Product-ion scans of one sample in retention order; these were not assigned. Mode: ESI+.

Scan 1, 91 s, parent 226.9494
96.9576: 8
108.9454: 6
108.9833: 8
120.0818: 8
126.9987: 12
158.9641: 100
158.9854: 5
162.1626: 6
166.8711: 8
224.2367: 5

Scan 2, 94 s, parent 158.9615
101.0594: 9
101.1136: 10
115.0548: 47
117.0556: 21
123.0614: 9
130.0665: 17
143.0740: 16
144.0797: 100
145.0856: 10
155.0533: 12

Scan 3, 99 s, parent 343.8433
110.0698: 18
129.0997: 6
147.1125: 7
244.1643: 14
284.1411: 8
285.2772: 6
288.1518: 11
322.8455: 10
341.3018: 6
343.8451: 100

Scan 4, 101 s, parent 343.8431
110.0693: 12
147.1119: 9
184.1083: 5
226.1264: 5
240.1252: 10
244.1659: 14
284.1405: 8
285.2779: 6
322.8473: 11
343.8454: 100

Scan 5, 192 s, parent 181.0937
95.9711: 7
97.9677: 31
98.0590: 8
100.9305: 14
113.0326: 8
113.9617: 13
114.0879: 7
125.0693: 100
128.9382: 11
153.1031: 13

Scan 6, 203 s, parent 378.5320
129.1010: 100
136.0758: 33
167.0826: 52
196.0600: 36
233.1263: 90
244.1665: 73
259.0728: 38
261.1224: 35
322.1678: 31
375.2016: 35

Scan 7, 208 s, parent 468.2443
101.0695: 24
110.0699: 50
129.1017: 44
181.0980: 100
183.1492: 37
229.1003: 45
235.1192: 26
244.1297: 25
266.1228: 19
357.2060: 28

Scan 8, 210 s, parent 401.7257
129.1008: 16
130.0489: 15
136.0743: 36
147.0752: 41
227.1024: 19
233.1292: 9
244.1288: 100
245.1331: 18
299.2074: 27
396.2592: 10

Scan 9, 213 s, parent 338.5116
110.0697: 55
129.1008: 28
143.1167: 25
147.1119: 25
217.1329: 16
226.1278: 28
240.1261: 20
244.1286: 31
244.1649: 100
312.1522: 17

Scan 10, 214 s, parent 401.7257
129.1010: 11
130.0484: 10
136.0743: 59
147.0752: 31
181.0969: 9
227.1031: 21
244.1288: 100
245.1319: 10
299.2074: 20
396.2590: 9

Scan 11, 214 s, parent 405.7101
119.0474: 9
129.1012: 21
136.0745: 100
147.0425: 9
147.0751: 21
227.1026: 16
244.1286: 74
245.1315: 10
299.2074: 10
405.7117: 24

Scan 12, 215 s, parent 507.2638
110.0697: 85
129.1010: 25
147.1118: 18
226.1550: 10
244.1651: 53
245.1662: 8
266.1613: 9
274.1528: 8
395.2050: 9
507.2662: 100

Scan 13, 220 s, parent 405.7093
110.0700: 17
120.0798: 11
129.1010: 29
136.0743: 100
147.0424: 13
147.0751: 13
181.0969: 18
244.1276: 48
397.1964: 11
405.7103: 40

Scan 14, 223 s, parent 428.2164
217.1181: 33
269.1061: 13
296.1604: 11
314.1713: 24
356.1807: 9
380.1712: 52
380.6731: 24
422.2137: 100
422.8824: 28
428.2171: 13

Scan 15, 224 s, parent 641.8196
217.1180: 24
269.1047: 22
314.1722: 79
315.1730: 10
380.1704: 12
397.1695: 17
485.2420: 10
533.7681: 8
534.2707: 7
641.8227: 100

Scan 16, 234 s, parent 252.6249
103.0515: 14
110.0700: 55
112.0852: 5
120.0796: 100
121.0809: 7
129.0998: 13
130.0876: 11
156.0748: 6
166.0624: 15
234.1218: 6

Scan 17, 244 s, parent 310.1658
104.0511: 80
120.0795: 13
129.1006: 20
130.0850: 13
147.1115: 24
217.1334: 24
226.1547: 11
244.1651: 100
245.1282: 9
245.1681: 10

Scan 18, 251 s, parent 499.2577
211.1451: 20
217.1184: 41
244.1292: 25
314.1702: 100
315.1734: 15
328.6793: 23
390.7527: 20
391.2017: 15
474.2093: 27
490.2531: 20

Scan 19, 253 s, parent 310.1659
104.0511: 93
120.0797: 15
129.1012: 17
130.0849: 12
147.1112: 22
217.1338: 26
244.1652: 100
245.1288: 13
245.1499: 9
245.1675: 11

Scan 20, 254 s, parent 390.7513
129.1012: 15
130.0484: 12
147.0755: 33
227.1021: 11
244.1291: 100
245.1315: 11
331.6722: 37
341.2552: 19
381.2066: 34
381.7083: 16

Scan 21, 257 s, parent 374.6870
104.0511: 12
129.1011: 14
147.1118: 17
167.0813: 70
185.0918: 35
217.1332: 22
233.0949: 36
244.1652: 100
245.1485: 13
245.1680: 12

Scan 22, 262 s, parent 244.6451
98.0584: 11
120.0793: 100
121.0824: 10
131.0481: 7
148.0751: 6
153.0646: 9
154.0725: 87
155.0758: 10
172.1119: 16
217.1330: 23

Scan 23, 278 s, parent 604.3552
213.1233: 56
215.1385: 84
229.1548: 43
244.1291: 62
245.1138: 51
314.1706: 53
489.2337: 35
490.7922: 75
553.3332: 100
604.3538: 59

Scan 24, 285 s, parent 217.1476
97.0641: 16
100.0758: 15
110.0701: 100
111.0716: 30
114.0900: 14
122.0644: 16
140.0674: 16
157.9697: 15
172.0807: 14
190.1464: 16

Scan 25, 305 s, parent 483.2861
183.1490: 8
211.1438: 12
215.1388: 100
216.1420: 10
308.1963: 5
316.1867: 8
417.7399: 6
474.2810: 10
474.7815: 5
483.2870: 6

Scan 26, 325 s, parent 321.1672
110.0687: 34
116.0683: 59
117.0746: 21
120.0793: 100
130.0635: 23
176.0819: 16
179.0915: 18
263.1468: 28
282.1890: 26
289.1657: 22

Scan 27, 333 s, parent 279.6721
97.0992: 16
110.0699: 100
125.0954: 16
161.1080: 15
192.0944: 17
201.0453: 35
203.0863: 17
221.0909: 24
224.1514: 16
251.1493: 31

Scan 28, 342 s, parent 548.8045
136.0746: 11
211.1432: 12
213.0864: 11
230.1133: 100
231.0974: 45
235.1437: 20
263.1392: 15
326.2067: 14
337.2226: 16
365.2175: 19

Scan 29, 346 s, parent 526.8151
116.0696: 51
169.1335: 19
215.1386: 27
229.1546: 100
244.1278: 23
474.7429: 22
475.2462: 16
524.7812: 26
525.2816: 16
526.8152: 33

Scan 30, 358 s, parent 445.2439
136.0745: 96
155.0804: 19
217.1334: 32
229.1544: 93
235.1439: 100
245.1283: 37
263.1389: 43
286.1761: 27
383.2288: 85
399.2029: 40

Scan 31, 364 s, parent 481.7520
120.0794: 100
130.0642: 13
171.1124: 14
217.1339: 10
223.1075: 51
227.1018: 13
230.1132: 19
245.1279: 10
326.1710: 17
471.2245: 12

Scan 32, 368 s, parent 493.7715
116.0692: 100
136.0748: 15
215.1387: 12
229.1536: 24
235.1448: 14
245.1280: 13
337.2232: 16
365.2179: 17
378.1650: 14
399.2044: 13

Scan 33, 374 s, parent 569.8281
116.0699: 23
171.1488: 30
199.1444: 26
213.1592: 24
227.1014: 27
229.1547: 68
245.1131: 100
358.1969: 44
360.1909: 35
439.2914: 25

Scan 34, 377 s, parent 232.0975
110.0978: 5
129.0561: 6
130.0648: 7
176.0617: 7
203.0732: 18
204.0803: 36
206.0952: 6
216.0890: 5
230.0855: 20
232.0985: 100

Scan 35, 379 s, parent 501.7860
136.0743: 38
185.1652: 31
213.1596: 31
229.1546: 100
245.1282: 13
286.1754: 13
376.2218: 12
383.2290: 53
399.2021: 18
501.7873: 15

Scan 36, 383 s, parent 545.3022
116.0689: 29
155.0809: 14
173.1284: 50
201.1234: 68
229.1544: 100
286.1766: 14
300.1917: 66
383.2286: 94
384.2324: 25
463.2545: 24

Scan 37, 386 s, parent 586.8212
116.0697: 17
120.0794: 16
211.1449: 16
217.1332: 21
219.1130: 28
229.1544: 74
236.1397: 36
245.1145: 28
264.1350: 25
326.2073: 100

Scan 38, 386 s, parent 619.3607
132.1010: 62
171.1496: 81
199.1437: 54
227.1035: 67
229.1550: 50
245.1138: 82
342.1809: 54
455.2623: 61
457.2684: 51
583.3240: 100

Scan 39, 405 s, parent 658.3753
229.1532: 16
245.1131: 100
246.1154: 14
414.2163: 11
523.8163: 17
524.3134: 11
573.3525: 14
573.8517: 15
583.3223: 18
584.3271: 10

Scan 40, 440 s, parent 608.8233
183.1497: 17
188.1428: 26
213.0864: 15
230.1128: 100
231.1149: 8
351.2065: 41
352.2116: 9
360.1911: 15
379.2016: 30
380.2076: 9

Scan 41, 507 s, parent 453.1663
102.0652: 36
107.9651: 30
109.0727: 33
133.0842: 49
153.1003: 22
210.1847: 28
213.1359: 17
295.1919: 22
451.2529: 24
453.1663: 100

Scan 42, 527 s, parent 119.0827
95.0494: 9
99.9459: 8
102.0476: 14
103.0528: 100
104.0592: 98
105.0432: 69
106.0456: 11
115.0522: 89
117.0685: 34
119.0838: 94

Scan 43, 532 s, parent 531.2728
102.0658: 7
109.0736: 5
119.0840: 100
120.0875: 7
124.0789: 6
133.0637: 12
133.0847: 20
153.1007: 4
177.1129: 7
263.1273: 8

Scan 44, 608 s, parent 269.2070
95.0446: 30
95.0827: 49
98.9821: 80
115.0506: 31
140.0671: 28
209.1282: 26
234.2328: 22
242.8373: 25
267.1964: 100
269.2041: 77

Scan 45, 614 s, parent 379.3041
95.0847: 37
98.9832: 25
107.9666: 36
129.9867: 39
133.0845: 100
152.0982: 29
185.0772: 49
194.1092: 26
320.2581: 25
341.8394: 31

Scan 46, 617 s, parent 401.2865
281.2469: 5
296.2942: 100
297.2982: 26
298.3010: 3
401.2876: 12

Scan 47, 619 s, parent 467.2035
155.0088: 6
198.9642: 11
311.0902: 15
312.0956: 6
313.2683: 6
355.0803: 13
385.2915: 100
386.2956: 23
387.2974: 6
467.2018: 25

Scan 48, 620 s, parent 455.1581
107.0843: 18
119.0843: 100
120.0876: 21
135.0795: 40
136.0822: 9
282.2792: 8
313.2732: 56
314.2732: 10
371.1614: 7
455.1599: 100

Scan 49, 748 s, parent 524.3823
107.9655: 12
112.0858: 10
133.0844: 16
141.1125: 100
142.1161: 10
226.9529: 6
243.9440: 6
306.8940: 6
327.2001: 19
353.2714: 7

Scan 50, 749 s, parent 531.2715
111.0424: 2
119.0840: 100
120.0873: 11
133.0636: 12
135.0805: 3
141.1126: 5
263.1272: 8

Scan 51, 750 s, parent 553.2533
119.0841: 31
120.0875: 13
133.0634: 5
134.0670: 2
135.0797: 2
263.1275: 3
264.1297: 3
419.1817: 3
532.2767: 1
553.2554: 100

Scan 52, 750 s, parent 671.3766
98.0700: 4
112.0851: 24
119.0837: 20
133.0636: 3
141.1123: 100
142.1148: 7
323.1829: 3
397.1993: 3
531.2732: 17
532.2772: 5

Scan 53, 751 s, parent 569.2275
133.0853: 4
158.9640: 13
173.0851: 2
177.1121: 7
185.0795: 4
226.9509: 22
348.2056: 3
362.9249: 5
371.2262: 5
569.2300: 100

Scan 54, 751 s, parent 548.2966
107.0838: 3
111.0421: 4
119.0841: 100
120.0877: 8
133.0635: 10
263.1273: 18
307.1161: 3
397.2004: 5
531.2761: 6
545.4001: 3

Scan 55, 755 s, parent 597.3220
111.0407: 8
119.0842: 100
120.0871: 14
133.0630: 8
133.0838: 6
225.0944: 7
270.2749: 28
313.2717: 8
517.3650: 6
579.5327: 8

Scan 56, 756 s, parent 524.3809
239.2365: 34
313.2732: 43
314.2780: 13
359.2440: 100
359.7459: 40
360.2423: 47
387.2031: 13
405.2139: 17
461.2411: 15
479.2514: 13

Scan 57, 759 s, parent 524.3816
129.9865: 31
141.1123: 35
301.2101: 44
327.2012: 60
359.2463: 100
359.7493: 46
360.2414: 32
360.7426: 32
361.2444: 34
479.2462: 33

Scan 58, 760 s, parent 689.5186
158.9641: 21
226.9517: 65
295.1170: 40
352.8994: 15
353.2656: 60
354.2684: 100
355.2693: 40
360.2437: 15
362.9247: 15
541.3135: 20

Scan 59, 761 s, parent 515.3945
107.9660: 18
133.0845: 37
174.9373: 22
175.9624: 18
185.0771: 100
186.0841: 26
226.9520: 44
242.9263: 19
250.1960: 18
513.3680: 19

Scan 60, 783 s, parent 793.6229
150.0865: 6
206.1513: 6
220.1664: 10
221.1747: 100
222.1789: 18
250.1770: 71
251.1812: 10
266.1722: 27
362.3021: 9
408.3080: 14

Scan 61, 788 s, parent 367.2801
106.9522: 17
109.1003: 29
123.1148: 14
138.1370: 17
149.1305: 15
157.0845: 29
184.8869: 43
209.9770: 17
301.2108: 19
367.2817: 100

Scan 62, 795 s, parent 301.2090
106.0622: 19
107.9254: 19
121.1028: 24
176.8751: 18
184.8905: 57
216.9246: 19
236.9296: 21
257.2445: 33
298.3481: 100
299.3439: 25

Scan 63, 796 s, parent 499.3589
133.0846: 2
157.0818: 4
158.9638: 16
184.8900: 3
226.9512: 22
283.1767: 3
283.2650: 4
284.2664: 5
497.3512: 2
499.3600: 100

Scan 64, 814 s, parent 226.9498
96.9356: 100
114.9452: 35
125.0685: 19
126.9661: 16
127.9778: 19
129.9705: 16
132.9582: 20
137.9622: 19
155.9716: 22
177.9566: 21

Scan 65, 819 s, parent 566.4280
241.0224: 19
267.2665: 29
341.3044: 29
387.2752: 100
387.7747: 35
388.2752: 36
388.7730: 32
389.2762: 18
415.2340: 18
507.2828: 25

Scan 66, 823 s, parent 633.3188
119.0842: 60
120.0872: 15
129.9867: 7
158.9631: 7
177.1100: 5
226.9514: 28
362.9259: 4
612.3370: 5
631.4768: 7
633.3211: 100

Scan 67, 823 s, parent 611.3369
95.0841: 21
111.0430: 22
119.0835: 100
129.0539: 21
133.0648: 18
133.0861: 23
135.0786: 20
183.1750: 50
283.2629: 23
329.2347: 40

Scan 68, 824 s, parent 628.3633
119.0843: 100
158.9645: 12
226.9514: 30
381.2993: 13
391.1662: 11
514.2100: 12
579.3102: 11
611.3350: 11
625.3027: 28
626.3099: 12

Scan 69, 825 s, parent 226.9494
96.9364: 100
97.9365: 19
98.9400: 13
114.9472: 39
115.9488: 23
125.9468: 15
137.9623: 55
141.9337: 15
159.9440: 21
177.9568: 25

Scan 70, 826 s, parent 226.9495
96.9359: 100
97.9438: 16
99.9669: 19
110.9672: 17
115.9476: 22
116.9702: 21
131.9510: 18
137.9624: 35
155.9728: 33
156.9758: 20

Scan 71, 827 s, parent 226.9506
96.9362: 100
97.9420: 37
113.9389: 25
114.9441: 28
115.9469: 20
126.9675: 43
131.9498: 24
137.9631: 74
182.9594: 21
210.0060: 21

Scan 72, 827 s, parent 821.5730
98.0697: 9
112.0852: 35
119.0839: 62
141.1122: 100
142.1141: 5
226.9503: 11
681.4733: 17
682.4735: 7
722.4969: 16
723.5007: 7

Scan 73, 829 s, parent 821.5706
112.0853: 34
119.0838: 53
120.0869: 4
141.1122: 100
142.1150: 5
679.4573: 5
681.4717: 14
682.4756: 8
722.4963: 13
723.5015: 6

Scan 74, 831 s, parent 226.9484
96.9353: 100
102.9478: 23
114.9459: 73
125.9502: 28
127.9746: 18
129.9643: 20
137.9640: 54
138.9608: 24
141.9347: 29
155.9724: 22

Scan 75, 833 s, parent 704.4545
119.0841: 43
120.0873: 18
121.0910: 3
129.0527: 2
135.0791: 2
158.9633: 3
226.9511: 8
362.9259: 3
683.4780: 5
704.4568: 100

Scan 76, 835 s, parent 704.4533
119.0841: 42
120.0875: 19
121.0912: 2
129.0535: 2
135.0797: 2
158.9641: 2
226.9513: 5
362.9262: 1
683.4780: 4
704.4570: 100

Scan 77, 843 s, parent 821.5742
98.0698: 6
112.0854: 32
119.0840: 55
120.0873: 5
141.1123: 100
142.1156: 7
681.4716: 16
682.4753: 7
722.4974: 17
723.5010: 7

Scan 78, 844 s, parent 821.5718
98.0697: 4
112.0852: 31
119.0840: 52
120.0877: 5
141.1122: 100
142.1148: 6
681.4714: 15
682.4756: 8
722.4982: 16
723.5004: 8

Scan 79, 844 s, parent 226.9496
96.9371: 100
97.9442: 58
114.9474: 73
116.9695: 50
127.9757: 38
137.9610: 41
138.9640: 43
141.9360: 33
158.9618: 34
165.9695: 50

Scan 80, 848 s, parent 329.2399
103.0756: 11
105.0678: 18
109.0988: 15
123.0393: 11
129.9855: 14
139.1098: 12
326.3801: 13
327.2513: 12
327.3790: 17
329.2404: 100

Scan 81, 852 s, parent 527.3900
98.0687: 2
112.0854: 7
133.0846: 3
141.1121: 45
142.1156: 2
184.8872: 2
252.8739: 2
311.2923: 2
312.2979: 5
527.3910: 100

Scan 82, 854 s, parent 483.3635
129.9857: 5
133.0844: 8
145.9617: 5
158.9652: 5
226.9534: 7
283.1733: 6
284.1797: 3
413.2659: 3
481.3531: 3
483.3656: 100

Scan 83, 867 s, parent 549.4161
129.9872: 18
133.0847: 100
158.9642: 17
166.0898: 24
177.1112: 34
199.1252: 19
221.1381: 20
226.9510: 19
232.1296: 16
511.2947: 60

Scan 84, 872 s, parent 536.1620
129.9865: 17
147.0640: 46
149.0429: 31
221.0842: 17
281.0507: 100
282.0521: 23
299.0612: 64
326.9657: 15
415.0368: 27
503.1068: 16

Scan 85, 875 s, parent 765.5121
98.0696: 4
112.0851: 33
119.0840: 39
141.1123: 100
142.1153: 7
226.9513: 5
625.4089: 11
626.4123: 5
666.4358: 12
667.4397: 5

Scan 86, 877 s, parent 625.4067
119.0845: 100
120.0873: 10
216.9229: 7
226.9520: 15
439.2009: 10
495.2657: 20
496.2695: 7
551.3283: 16
607.3881: 15
608.3944: 8

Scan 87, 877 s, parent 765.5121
112.0856: 23
119.0842: 39
141.1124: 100
142.1142: 7
226.9512: 23
362.9262: 7
625.4094: 15
626.4117: 6
666.4360: 14
667.4378: 7

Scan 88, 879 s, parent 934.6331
158.9640: 27
226.9503: 100
243.9417: 27
259.1694: 42
265.9619: 31
362.9234: 27
415.1743: 20
430.9143: 28
471.2362: 23
527.3009: 24

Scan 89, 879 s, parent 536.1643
129.9863: 41
147.0646: 55
149.0432: 36
226.9503: 37
265.9614: 47
281.0515: 100
282.0519: 35
299.0618: 69
326.9644: 25
415.0369: 33

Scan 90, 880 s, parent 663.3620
133.0857: 9
158.9640: 19
205.1085: 10
226.9510: 61
265.9635: 14
283.2618: 10
311.2943: 100
312.2957: 12
362.9269: 13
495.2639: 9

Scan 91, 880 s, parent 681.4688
119.0842: 100
120.0867: 17
133.0859: 11
158.9634: 8
226.9502: 27
495.2630: 15
551.3238: 12
607.3943: 12
608.3939: 8
663.4496: 14

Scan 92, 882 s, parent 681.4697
119.0841: 100
120.0874: 9
129.0520: 5
158.9630: 5
226.9506: 18
495.2664: 9
551.3297: 9
607.3891: 11
663.4534: 13
664.4563: 7

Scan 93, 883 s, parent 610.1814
147.0645: 20
221.0838: 46
226.9510: 15
239.0946: 21
266.9996: 21
281.0513: 30
299.0612: 15
355.0699: 100
356.0701: 35
357.0671: 23

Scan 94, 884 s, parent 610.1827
147.0645: 15
221.0838: 34
226.9504: 11
239.0943: 13
266.9991: 17
281.0511: 18
299.0621: 12
355.0703: 100
356.0712: 26
357.0685: 18

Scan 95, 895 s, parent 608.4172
129.9863: 4
158.9655: 2
226.9512: 3
265.9627: 7
355.0712: 3
475.3153: 3
531.3796: 4
587.4438: 4
605.4234: 2
608.4196: 100

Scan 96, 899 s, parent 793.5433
112.0854: 29
119.0840: 31
133.0634: 9
141.1123: 100
142.1147: 8
239.2368: 6
517.3522: 7
651.4250: 8
694.4673: 19
695.4702: 10

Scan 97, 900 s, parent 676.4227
111.0425: 2
119.0842: 17
120.0872: 8
135.0793: 3
239.2362: 4
240.2400: 5
385.2934: 3
386.2979: 4
387.3010: 3
676.4254: 100

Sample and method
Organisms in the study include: Xenorhabdus, Photorhabdus
Instrument: impact
Preparation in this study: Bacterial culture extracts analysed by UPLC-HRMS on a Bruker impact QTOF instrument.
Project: Xenorhabdus Photorhabdus GoetheUni
